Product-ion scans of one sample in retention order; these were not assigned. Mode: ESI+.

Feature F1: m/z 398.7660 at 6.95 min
> 50 %	337.2071
15–50 %	163.0171, 184.0758, 331.2171, 338.2082, 355.2168
4–15 %	86.0975, 95.0849, 125.0014, 180.9504, 181.0259, 250.2536, 313.2061, 319.1982, 332.2202, 339.2082
≤ 4 %	97.0333, 136.9974, 165.0118, 257.1118, 262.2446, 295.2029, 314.2073, 321.1955, 335.2036, 357.2103, 360.2202, 379.3148

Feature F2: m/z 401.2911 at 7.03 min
> 50 %	337.2086, 340.3600
15–50 %	163.0173, 184.0775, 319.1965, 331.2201, 338.2090, 341.3640
4–15 %	88.0727, 109.1027, 115.9627, 125.0010, 141.0238, 146.1190, 148.9631, 165.0117, 180.9611, 198.9749, 202.0380, 216.9823, 296.3341, 332.2241, 339.2119, 340.3012, 341.2021, 355.2285, 357.2397, 384.3842

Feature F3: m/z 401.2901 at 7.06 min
> 50 %	337.2040
15–50 %	163.0145, 184.0718, 319.1974, 338.2072, 340.3588, 355.2142
4–15 %	105.0366, 124.9986, 137.0058, 137.9832, 181.0234, 189.0411, 190.9557, 216.9759, 261.1018, 264.2642, 295.1802, 319.1619, 320.2035, 331.2144, 332.2113, 337.1518, 339.2073, 340.2121, 341.1915, 342.2043, 343.1832

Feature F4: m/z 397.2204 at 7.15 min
> 50 %	337.2047
15–50 %	125.0014, 163.0174, 184.0739, 313.1288, 319.1956, 331.2203, 397.2233
4–15 %	86.0970, 198.9724, 216.9798, 253.1097, 313.2054, 314.1372, 320.2057, 338.2084, 355.2139, 360.2224
≤ 4 %	98.9827, 126.0026, 211.0191, 267.1201, 295.1856, 323.1882, 331.1550, 338.1645, 339.2136, 355.2493

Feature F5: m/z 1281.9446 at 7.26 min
> 50 %	184.0737
15–50 %	524.3742, 758.5758, 759.5789
4–15 %	104.1066, 185.0762, 525.3771, 760.5858, 1281.9462
≤ 4 %	506.3651

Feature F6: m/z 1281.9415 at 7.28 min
> 50 %	184.0734
15–50 %	524.3721, 758.5764
4–15 %	104.1076, 185.0760, 525.3769, 759.5759, 760.5827, 1281.9425
≤ 4 %	780.5557

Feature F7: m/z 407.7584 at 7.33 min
> 50 %	163.0146, 184.0749
15–50 %	125.0011, 189.0065, 331.2197, 334.1694
4–15 %	95.0818, 109.1029, 128.9756, 149.0076, 151.0114, 154.9999, 165.0268, 169.0114, 181.0190, 185.0116, 185.0741, 190.0078, 191.0062, 217.0133, 225.0389, 264.2699, 283.1196, 327.1716, 329.1154, 331.1442, 333.1556, 335.1691

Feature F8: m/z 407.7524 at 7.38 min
> 50 %	184.0746
15–50 %	124.9997, 140.9839, 155.0002, 163.0145, 174.9928, 189.0048, 264.2669, 334.1727, 335.1635
4–15 %	86.0958, 104.1014, 147.0099, 176.9819, 181.0359, 184.0460, 185.0117, 187.0082, 191.0070, 201.0024, 205.0006, 211.0088, 213.0060, 225.0475, 265.2675, 313.2109, 331.2121, 333.1631

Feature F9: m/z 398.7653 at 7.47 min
> 50 %	337.2064
15–50 %	125.0007, 163.0177, 184.0750, 319.1971, 338.2097
4–15 %	181.0293, 216.9825, 313.2047, 320.2011, 331.2162, 339.2221, 340.2219, 341.1974, 355.2185, 356.2133
≤ 4 %	79.0581, 86.0972, 87.1042, 164.9566, 165.0078, 165.1636, 217.9845, 240.0911, 264.2707, 311.2846, 332.2205, 360.2157

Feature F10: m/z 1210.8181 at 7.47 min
> 50 %	780.5558
15–50 %	597.4893, 721.4816, 781.5569, 782.5662
4–15 %	146.9810, 184.0718, 575.5026, 598.4925, 722.4850, 723.4984, 783.5729
≤ 4 %	599.5021

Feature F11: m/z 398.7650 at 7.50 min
> 50 %	337.2059
15–50 %	163.0181, 184.0728, 319.1961, 331.2119, 338.2069
4–15 %	125.0003, 148.9657, 216.9790, 264.2646, 313.2062, 320.2099, 337.1300, 339.2191, 355.2199, 357.2244
≤ 4 %	162.9931, 181.0235, 185.0604, 189.0207, 198.9640, 258.0417, 262.2497, 319.1281, 332.2191, 341.1891, 360.2246, 393.9613

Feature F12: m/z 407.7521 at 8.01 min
> 50 %	184.0740
15–50 %	125.0018, 163.0163, 189.0084, 264.2738
4–15 %	116.9861, 140.9846, 153.0192, 154.9992, 157.0128, 164.9918, 172.9867, 174.9893, 181.0271, 183.0337, 184.0441, 184.9881, 185.0131, 185.0786, 190.9987, 203.0268, 239.0558, 256.0210, 262.2582, 283.2617, 331.2115, 334.1707, 335.1669

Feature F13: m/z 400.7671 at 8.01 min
> 50 %	184.0734
15–50 %	337.2074
4–15 %	125.0005, 163.0166, 170.0053, 185.0792, 214.9450, 216.9835, 256.0045, 258.0060, 262.2556, 264.2665, 273.0180, 274.0249, 319.1989, 331.2171, 338.2123, 339.2188, 357.2305
≤ 4 %	167.0383, 184.0299, 188.0195, 193.0330, 223.0981, 250.1151, 260.0023, 340.2216, 360.2234

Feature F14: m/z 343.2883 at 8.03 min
> 50 %	184.0736
15–50 %	264.2705
4–15 %	98.9841, 124.9981, 256.2638, 265.2722
≤ 4 %	105.1019, 185.0795, 186.0780

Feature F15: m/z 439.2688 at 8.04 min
> 50 %	439.2696
15–50 %	355.1731
4–15 %	163.0154, 184.0766, 235.0929, 295.1541, 309.1697, 356.1753
≤ 4 %	134.9955, 159.9872, 227.0482, 239.0918, 253.1060, 299.1105, 310.1767, 323.1977, 383.1898

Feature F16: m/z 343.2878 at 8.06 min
> 50 %	184.0734, 264.2712
15–50 %	125.0006
4–15 %	86.0984, 185.0767, 265.2714
≤ 4 %	82.0672, 83.0703, 93.0674, 107.0858, 236.2368, 256.2555, 266.2829

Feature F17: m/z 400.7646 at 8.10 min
> 50 %	184.0728
15–50 %	124.9982
4–15 %	163.0171, 185.0784, 258.0014, 264.2702, 337.2058
≤ 4 %	86.0937, 109.0963, 165.0028, 167.0374, 181.0547, 183.0322, 184.0273, 212.0393, 218.9732, 231.9252, 236.0645, 250.0756, 255.0103, 272.9843, 273.0192, 273.9791, 274.0186, 275.0000, 319.1943, 331.2207, 338.2021

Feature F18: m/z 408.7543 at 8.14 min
> 50 %	184.0742
15–50 %	163.0146, 174.9894, 190.9992
4–15 %	86.0977, 124.9988, 130.9998, 140.9849, 142.9999, 157.0129, 161.0126, 176.9866, 177.0133, 181.0270, 182.0353, 185.0106, 189.0073, 199.0031, 199.0240, 199.0484, 201.0112, 203.0216, 205.0201, 219.0217, 229.0455, 258.0014, 264.2684, 335.1604

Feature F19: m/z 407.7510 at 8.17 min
> 50 %	184.0739
15–50 %	86.0987, 124.9973, 130.9976, 163.0157, 174.9930, 189.0064, 258.0047, 264.2678
4–15 %	104.1021, 140.9863, 142.9806, 153.0203, 157.0149, 176.9910, 181.0292, 183.0329, 185.0767, 187.0073, 190.9909, 193.0522, 201.0169, 203.0188, 205.0501, 225.0346, 231.9348, 240.0627, 254.0793

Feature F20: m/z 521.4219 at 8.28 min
> 50 %	184.0732
4–15 %	94.0693, 95.0842, 104.0883, 104.1079, 105.0711, 107.0837, 131.0879, 137.1318, 143.0886, 147.1154, 159.0849, 163.1116, 163.1440, 175.1541, 177.1649, 185.0817, 189.0087, 189.1673, 203.1842, 209.1535, 223.1570, 235.1667, 245.2248, 263.2342, 345.2660, 391.3611, 503.4031

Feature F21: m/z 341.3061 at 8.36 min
> 50 %	184.0746
15–50 %	124.9988, 264.2708
4–15 %	236.2357, 262.2513, 265.2771
≤ 4 %	82.0655, 97.1011, 146.9943, 263.2503

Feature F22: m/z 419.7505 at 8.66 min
> 50 %	163.0160, 184.0753
15–50 %	124.9995, 167.0015, 169.0150, 174.9926, 181.0148, 185.0115, 189.0065, 211.0262, 215.0229, 229.0384
4–15 %	86.0990, 131.0015, 140.9842, 142.9987, 149.0116, 153.0186, 154.9999, 157.0115, 182.9984, 187.0075, 191.0046, 191.0340, 198.0169, 223.0230, 239.2379, 240.1010

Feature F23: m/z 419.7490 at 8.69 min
> 50 %	163.0157, 184.0710
15–50 %	125.0002, 140.9847, 154.9922, 167.0016, 174.9926, 181.0239, 185.0146, 189.0047, 229.0355
4–15 %	86.0954, 98.9696, 142.9800, 151.0033, 171.0086, 178.9996, 182.9987, 186.9865, 195.0267, 199.0318, 201.0187, 203.0190, 205.0265, 209.0081, 211.0385, 231.0394, 358.1685

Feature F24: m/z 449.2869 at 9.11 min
> 50 %	449.2890
4–15 %	139.0033, 163.0142, 184.0784, 365.1928
≤ 4 %	114.0912, 116.9889

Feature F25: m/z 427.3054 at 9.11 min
> 50 %	139.0023
15–50 %	111.0076, 157.0129
4–15 %	140.0071
≤ 4 %	158.0139

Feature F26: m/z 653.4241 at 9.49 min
> 50 %	653.4236
15–50 %	313.1252
4–15 %	282.2831, 314.1294, 523.3327
≤ 4 %	125.1287, 183.0281, 253.1040, 264.2687, 281.3085, 332.1346, 341.3078, 391.1979, 524.2993, 569.3068, 569.3439, 570.3340, 579.3938, 580.4218

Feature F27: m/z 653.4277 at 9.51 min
> 50 %	653.4220
15–50 %	313.1263
4–15 %	264.2662, 282.2753, 299.3098, 306.2838, 314.1219, 331.1248, 332.1308, 341.3061, 523.3123, 569.3541
≤ 4 %	175.0152, 184.0816, 229.0342, 281.2950, 300.3076, 315.1230, 387.1897, 388.1922, 495.2380, 525.3127, 570.3286, 579.3831, 581.3916, 651.4108

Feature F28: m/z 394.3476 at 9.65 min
> 50 %	394.3474
15–50 %	134.0968
4–15 %	184.0711, 323.2550
≤ 4 %	149.0211, 223.0927, 225.0385, 262.2564

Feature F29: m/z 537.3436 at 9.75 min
> 50 %	282.2799, 537.3456
15–50 %	283.2847, 449.2896
4–15 %	109.1005, 253.0467, 256.2859, 281.2984, 284.2924, 299.3119, 309.1107, 365.1800, 383.1996, 450.2990, 453.2680

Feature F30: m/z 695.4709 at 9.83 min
> 50 %	695.4719
15–50 %	383.2032
4–15 %	313.2716, 384.2071, 611.3777
≤ 4 %	299.1117, 314.2753, 323.1796, 551.3560, 552.3624, 565.3746, 566.3798, 612.3811

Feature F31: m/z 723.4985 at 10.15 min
> 50 %	723.5012
15–50 %	383.2024
4–15 %	266.2864, 384.2001, 542.4980, 639.4042
≤ 4 %	361.2800, 593.3984, 594.4008

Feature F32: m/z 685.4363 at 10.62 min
> 50 %	685.4374

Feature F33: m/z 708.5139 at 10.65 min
> 50 %	495.2664, 551.3306, 552.3330, 607.3920, 663.4585
15–50 %	496.2682, 608.3938, 664.4576
4–15 %	184.0687, 439.2068, 440.2033, 497.2688, 553.3427, 607.2936, 609.3892, 665.4778
≤ 4 %	665.4396

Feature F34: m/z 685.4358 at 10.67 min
> 50 %	685.4362

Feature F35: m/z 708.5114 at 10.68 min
> 50 %	495.2670, 551.3284, 607.3923, 663.4521
15–50 %	439.2053, 496.2640, 552.3314, 608.3965, 664.4602
4–15 %	439.1696, 440.2033, 553.3369, 609.3961, 663.3907, 665.4794
≤ 4 %	363.1730, 383.1387, 495.1708, 497.2766, 498.2664, 552.2138, 639.5092, 663.3525

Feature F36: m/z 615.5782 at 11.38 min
> 50 %	615.5806
4–15 %	615.4370, 615.5223

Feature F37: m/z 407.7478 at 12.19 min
> 50 %	163.0134, 184.0717, 189.0035
15–50 %	124.9986, 140.9838, 157.0149, 170.9939, 174.9884, 181.0244, 185.0092, 190.9991, 203.0187, 335.1647
4–15 %	86.0961, 130.9983, 142.9978, 153.0190, 166.9998, 169.0141, 176.9854, 183.0303, 187.0027, 199.0238, 201.0050, 225.0409, 239.0549, 258.0011, 333.1476

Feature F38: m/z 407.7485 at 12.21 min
> 50 %	163.0151, 184.0729, 189.0054
15–50 %	86.0956, 124.9996, 130.9996, 140.9835, 157.0152, 169.0145, 170.9955, 174.9896, 176.9863, 181.0249, 183.0317, 185.0107, 191.0017, 199.0264, 203.0208, 335.1650
4–15 %	142.9992, 155.0022, 171.0301, 182.9942, 187.0042, 201.0066, 225.0418, 333.1527, 334.1647

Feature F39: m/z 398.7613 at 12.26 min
> 50 %	337.2039
15–50 %	163.0145, 319.1942, 338.2091
4–15 %	115.9615, 124.9991, 133.9690, 184.0724, 216.9765, 313.2041, 331.2139, 339.2164, 355.2155
≤ 4 %	86.0948, 164.0183, 181.0229, 198.9682, 247.9317, 256.0048, 317.1814, 320.1961, 321.2036, 331.9541, 332.2190, 335.1888, 357.2287, 360.2169, 373.9633

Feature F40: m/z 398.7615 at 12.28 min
> 50 %	337.2041
15–50 %	124.9983, 163.0143, 313.2044, 319.1922, 331.2126, 338.2054, 355.2156
4–15 %	86.0970, 115.9618, 116.9709, 133.9672, 151.9792, 181.0245, 184.0713, 216.9813, 247.9353, 269.9402, 311.9478, 317.1761, 320.1908, 332.2223, 339.2122, 373.9691
≤ 4 %	198.9660, 335.1936, 341.1943, 371.9598

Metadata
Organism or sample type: Homo sapiens
Mass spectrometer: maXis
This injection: material: plasma
Data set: S aureus infection biomarkers
Tags: GNPS, Metabolomics, plasma, human
Accession: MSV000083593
